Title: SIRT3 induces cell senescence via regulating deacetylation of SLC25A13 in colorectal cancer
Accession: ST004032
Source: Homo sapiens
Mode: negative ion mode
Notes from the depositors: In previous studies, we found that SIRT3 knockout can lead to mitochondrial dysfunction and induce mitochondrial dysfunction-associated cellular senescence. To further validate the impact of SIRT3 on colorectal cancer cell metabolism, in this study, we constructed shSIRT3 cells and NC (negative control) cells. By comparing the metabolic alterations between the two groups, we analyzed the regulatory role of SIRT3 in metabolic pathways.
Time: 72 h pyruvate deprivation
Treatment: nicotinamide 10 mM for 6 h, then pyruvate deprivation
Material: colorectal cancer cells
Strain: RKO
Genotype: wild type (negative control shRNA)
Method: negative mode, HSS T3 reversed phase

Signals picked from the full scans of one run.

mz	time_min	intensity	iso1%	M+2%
333.057	1.94	4.6e5	-	-
279.038	1.94	2.9e5	-	-
387.983	1.94	2.9e5	-	-
872.123	1.94	1.6e5	-	-
101.022	1.96	2.0e6	7	-
174.039	1.96	5.8e5	-	-
487.130	1.96	2.4e5	-	-
402.993	1.96	1.7e5	-	-
166.049	1.97	5.2e5	-	-
289.067	1.97	3.2e5	-	-
413.034	1.97	3.0e5	-	-
337.053	1.97	2.4e5	-	-
427.981	1.97	2.1e5	-	-
372.103	1.97	2.1e5	-	-
427.024	1.97	2.0e5	-	-
430.939	1.99	2.9e5	-	-
306.253	1.99	2.8e5	-	-
249.054	1.99	1.9e5	-	-
679.103	1.99	1.9e5	-	-
432.937	1.99	1.7e5	-	-
613.137	2.01	1.2e6	-	-
396.044	2.01	6.6e5	-	-
273.091	2.01	3.1e5	-	-
309.083	2.01	2.7e5	-	-
340.060	2.01	2.3e5	-	-
210.087	2.01	2.2e5	-	-
129.017	2.02	1.2e6	-	-
309.074	2.02	1.1e6	15	-
359.995	2.02	6.9e5	22	-
322.070	2.02	6.0e5	-	-
418.052	2.02	3.7e5	-	-
665.150	2.02	3.7e5	-	-
658.124	2.02	2.5e5	-	-
209.065	2.02	2.0e5	-	-
696.079	2.02	1.9e5	-	-
440.968	2.02	1.7e5	-	-
434.063	2.02	1.6e5	-	-
147.028	2.04	1.9e6	-	-
91.002	2.04	1.2e6	-	-
130.049	2.04	7.4e5	-	-
